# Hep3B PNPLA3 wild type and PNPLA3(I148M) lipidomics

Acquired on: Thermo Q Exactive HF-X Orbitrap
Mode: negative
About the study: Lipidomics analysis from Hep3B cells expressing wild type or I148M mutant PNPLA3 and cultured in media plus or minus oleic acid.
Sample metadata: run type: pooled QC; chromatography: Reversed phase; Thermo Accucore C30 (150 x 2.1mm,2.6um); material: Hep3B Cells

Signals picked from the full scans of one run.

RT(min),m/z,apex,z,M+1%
7.15,811.5822,1.8e5,1,51
7.15,378.9183,1.0e5,-,-
7.15,715.6131,8.6e4,1,55
7.15,264.9344,8.1e4,-,-
7.15,452.9225,7.8e4,-,-
7.15,789.5293,6.5e4,1,51
7.15,582.8802,6.1e4,-,-
7.15,773.6417,5.4e4,-,-
7.15,473.2825,5.4e4,-,-
7.15,300.9753,4.6e4,-,-
7.15,588.8976,4.4e4,-,-
7.15,425.1999,4.3e4,-,-
7.15,407.1688,4.1e4,-,-
7.15,372.9015,3.8e4,-,-
7.17,368.9614,9.8e4,-,-
7.21,521.3846,6.6e4,1,42
7.26,789.4721,4.9e4,1,44
7.29,593.4059,1.1e5,1,36
7.32,661.4396,5.0e4,1,46
7.35,426.2287,7.9e4,1,30
7.38,691.5036,6.0e4,1,64
7.39,765.4718,2.0e5,1,45
7.42,804.1975,5.1e4,1,56
7.42,773.6416,3.9e4,-,-
7.44,871.1843,5.5e4,1,64
7.44,803.1969,5.4e4,-,-
7.45,280.9829,3.9e4,-,-
7.48,861.5931,1.1e5,1,29
7.48,299.9187,1.1e5,-,-
7.48,995.4591,4.9e4,1,53
7.48,250.9645,4.6e4,-,-
7.48,1063.4449,4.5e4,-,-
7.48,385.9386,4.5e4,-,-
7.48,1131.4337,4.3e4,-,-
7.48,829.5920,4.2e4,-,-
7.48,407.1687,3.9e4,-,-
7.48,234.9291,3.8e4,-,-
7.50,933.4906,2.6e5,1,65
7.50,1001.4776,1.4e5,1,54
7.50,214.4853,1.0e5,-,-
7.50,1069.4642,6.3e4,1,87
7.50,1137.4518,4.5e4,-,-
7.50,791.6121,3.8e4,-,-
7.50,691.4558,3.8e4,-,-
7.51,839.6188,1.3e5,1,74
7.53,430.0688,4.7e4,-,-
7.54,212.9644,4.6e4,-,-
7.56,429.3372,4.9e4,-,-
7.57,650.4404,1.1e5,1,48
7.59,562.3877,3.3e5,1,36
7.62,717.5191,1.9e5,1,37
7.62,859.4749,3.9e4,1,69
7.63,694.4666,7.2e4,1,49
7.65,858.5485,4.4e4,-,-
7.68,214.4845,3.7e4,-,-
7.71,794.4977,5.5e4,1,28
7.73,624.4244,4.8e4,1,43
7.73,718.4747,4.2e4,-,-
7.74,536.3720,3.4e5,1,28
7.83,717.4720,1.0e5,-,-
7.86,767.4875,6.0e4,-,-
7.94,843.5182,1.9e5,1,54
8.11,705.5192,1.1e5,1,40
8.17,743.4873,1.2e5,-,-
8.17,901.5449,6.0e4,1,36
8.23,829.4874,1.0e5,1,53
8.25,866.5558,5.6e4,-,-
8.26,868.5703,6.7e4,-,-
8.28,842.5556,1.6e5,1,44
8.29,843.5183,3.4e5,1,46
8.35,754.5030,5.2e4,1,47
8.37,763.5611,1.1e5,-,-
8.37,896.5445,5.1e4,1,64
8.37,735.5300,4.6e4,1,52
8.40,855.5031,3.1e5,1,49
8.40,690.4503,8.2e4,-,-
8.40,820.5706,7.0e4,1,58
8.42,691.4554,9.5e4,1,39
8.42,844.5674,5.1e4,1,43
8.42,1082.6483,4.8e4,1,66
8.42,764.5644,4.7e4,1,34
8.43,214.4865,4.1e4,-,-
8.45,1269.7321,8.3e4,1,78
8.46,780.5187,7.1e4,1,45
8.48,731.5344,8.7e4,1,47
8.48,804.5191,3.8e4,-,-
8.52,520.3771,1.9e5,1,32
8.52,731.4890,5.8e4,-,-
8.52,864.5008,4.8e4,1,56
8.52,799.5235,4.2e4,-,-
8.55,1040.6372,1.3e5,1,69
8.55,945.2025,5.3e4,-,-
8.55,355.3217,5.2e4,1,29
8.55,947.2025,5.1e4,1,57
8.55,946.2040,5.1e4,-,-
8.57,920.5952,7.0e4,1,62
8.57,764.4984,5.8e4,1,44
8.60,717.4717,1.1e5,1,39
8.63,761.5455,2.6e5,1,46
8.64,550.3878,4.1e4,-,-
8.66,805.4872,9.2e4,1,40
8.67,1370.7792,3.9e4,-,-
8.69,718.5742,1.5e5,-,-
8.70,869.5339,3.0e5,1,68
8.70,329.0325,1.6e5,-,-
8.70,693.4709,1.2e5,1,35
8.70,522.3929,5.4e4,-,-
8.70,227.9815,4.5e4,-,-
8.72,901.5444,8.4e4,-,-
8.72,872.5434,8.2e4,1,65
8.72,691.5553,7.7e4,-,-
8.72,214.4858,7.1e4,-,-
8.72,348.9538,5.8e4,-,-
8.72,229.9054,4.3e4,-,-
8.72,846.5328,4.2e4,-,-
8.73,719.5762,8.2e4,-,-
8.73,297.0590,4.5e4,-,-
8.75,666.4504,1.5e5,1,44
8.75,610.4454,1.4e5,1,48
8.75,861.4899,1.3e5,1,35
8.75,219.8782,1.0e5,-,-
8.76,271.0158,3.3e5,-,-
8.76,212.9104,2.0e5,-,-
8.76,831.5085,6.9e4,-,-
8.76,757.5022,6.7e4,1,52
8.76,296.8930,3.8e4,-,-
8.78,249.9635,2.6e5,1,22
8.78,1167.6995,2.0e5,1,67
8.78,842.5551,9.7e4,-,-
8.78,221.8783,8.4e4,-,-
8.78,216.8792,8.2e4,-,-
8.78,359.0706,5.5e4,-,-
8.78,218.8775,5.1e4,-,-
8.80,1066.6531,3.2e5,1,72
8.80,802.4640,8.7e4,1,54
8.83,815.5611,1.5e5,-,-
8.83,220.8770,9.9e4,-,-
8.84,222.8778,1.3e5,-,-
8.84,294.9501,9.3e4,-,-
8.84,890.5164,8.9e4,-,-
8.84,294.1792,6.7e4,-,-
8.84,703.5897,6.7e4,-,-
8.84,409.3106,6.0e4,-,-
8.84,821.5705,5.0e4,-,-
8.84,762.5088,4.8e4,-,-
8.84,692.5585,4.6e4,-,-
8.84,230.9312,4.5e4,-,-
8.84,288.1396,3.7e4,-,-
8.86,430.0687,7.3e4,-,-
8.86,866.5545,6.7e4,-,-
8.86,228.9936,4.0e4,-,-
8.87,214.4830,1.4e5,-,-
8.87,264.9342,8.6e4,-,-
8.87,269.2121,5.2e4,-,-
8.89,860.5903,3.3e5,1,39
8.89,244.9851,1.5e5,-,-
8.89,842.6306,8.6e4,-,-
8.89,1159.4526,6.8e4,-,-
8.89,313.2383,6.1e4,-,-
8.89,210.8835,5.8e4,-,-
8.89,383.3528,5.6e4,-,-
8.89,297.2433,4.6e4,-,-
8.90,749.6019,3.3e5,1,57
8.90,904.6006,2.5e5,1,36
8.90,1023.4796,1.6e5,1,65
8.90,949.4749,1.2e5,1,68
8.90,791.6127,7.7e4,-,-
8.90,236.9297,7.2e4,-,-
8.90,1085.4506,7.1e4,-,-
8.92,299.9188,2.0e5,-,-
8.92,743.4870,1.6e5,1,64
8.92,839.6180,1.5e5,-,-
8.92,840.6213,1.3e5,-,-
8.92,1091.4677,9.7e4,-,-
8.92,812.7233,9.4e4,-,-
8.92,826.3994,7.7e4,-,-
8.92,904.4906,7.6e4,-,-
8.92,204.8846,7.4e4,-,-
8.92,302.8301,6.7e4,-,-
8.92,204.9398,5.0e4,-,-
8.92,1039.4545,4.8e4,-,-
8.93,955.4923,3.5e5,1,59
8.93,214.4808,1.7e5,-,-
8.93,1640.0410,1.5e5,1,75
8.93,407.1685,1.5e5,-,-
8.93,236.1050,9.3e4,-,-
8.93,467.4468,8.7e4,-,-
8.93,743.5950,8.5e4,-,-
8.93,204.8794,8.0e4,-,-
8.93,766.5243,7.6e4,-,-
8.93,903.4809,6.5e4,-,-
8.93,481.4624,6.3e4,-,-
8.93,215.1284,5.1e4,-,-
8.93,215.0919,4.8e4,-,-
8.93,202.9282,4.2e4,-,-
8.95,473.2820,1.8e5,1,42
8.95,829.5918,1.8e5,1,64
8.95,681.6148,1.6e5,1,45
8.95,841.6272,1.3e5,-,-
8.95,742.6320,1.3e5,1,54
